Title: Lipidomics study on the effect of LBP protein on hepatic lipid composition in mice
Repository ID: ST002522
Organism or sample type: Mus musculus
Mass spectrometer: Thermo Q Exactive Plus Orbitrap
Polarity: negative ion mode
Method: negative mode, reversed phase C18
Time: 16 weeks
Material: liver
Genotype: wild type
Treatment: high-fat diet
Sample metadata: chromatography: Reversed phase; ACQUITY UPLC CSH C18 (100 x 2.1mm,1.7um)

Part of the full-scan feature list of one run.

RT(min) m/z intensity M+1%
1.73 568.2627 1.4e6 36
1.75 509.2849 1.5e6 24
1.77 476.2750 3.9e6 28
1.77 483.2696 1.3e6 30
1.77 597.3014 8.5e5 28
1.80 590.3432 3.2e6 32
1.80 614.3429 9.7e5 35
1.80 388.2501 5.6e5 29
1.89 316.7368 6.7e5 -
1.91 526.2905 6.8e5 31
1.91 502.2915 4.6e5 26
1.93 215.0306 5.5e5 -
2.04 624.2880 8.3e5 26
2.04 677.3054 4.6e5 25
2.07 540.3269 7.4e7 28
2.07 608.3149 4.7e6 30
2.07 1035.6577 1.5e6 59
2.07 670.2850 1.0e6 30
2.07 584.3540 8.6e5 31
2.07 530.2984 6.8e5 30
2.07 738.2718 5.4e5 39
2.09 480.3064 2.2e6 32
2.09 1103.6443 4.4e5 72
2.09 744.2883 4.2e5 37
2.09 692.2751 3.9e5 36
2.11 676.3016 1.3e6 -
2.11 1061.6732 5.5e5 57
2.11 592.2895 4.3e5 30
2.16 452.2753 2.1e7 24
2.16 566.3427 1.5e7 30
2.16 634.3300 1.1e6 29
2.16 947.6059 4.1e5 61
2.18 520.2623 1.6e6 24
2.20 588.2501 3.9e5 -
2.27 599.3168 1.9e7 29
2.29 478.2907 1.5e7 25
2.29 546.2779 1.7e6 26
2.29 667.3040 1.2e6 31
2.29 614.2655 5.1e5 26
2.40 524.2959 9.0e5 27
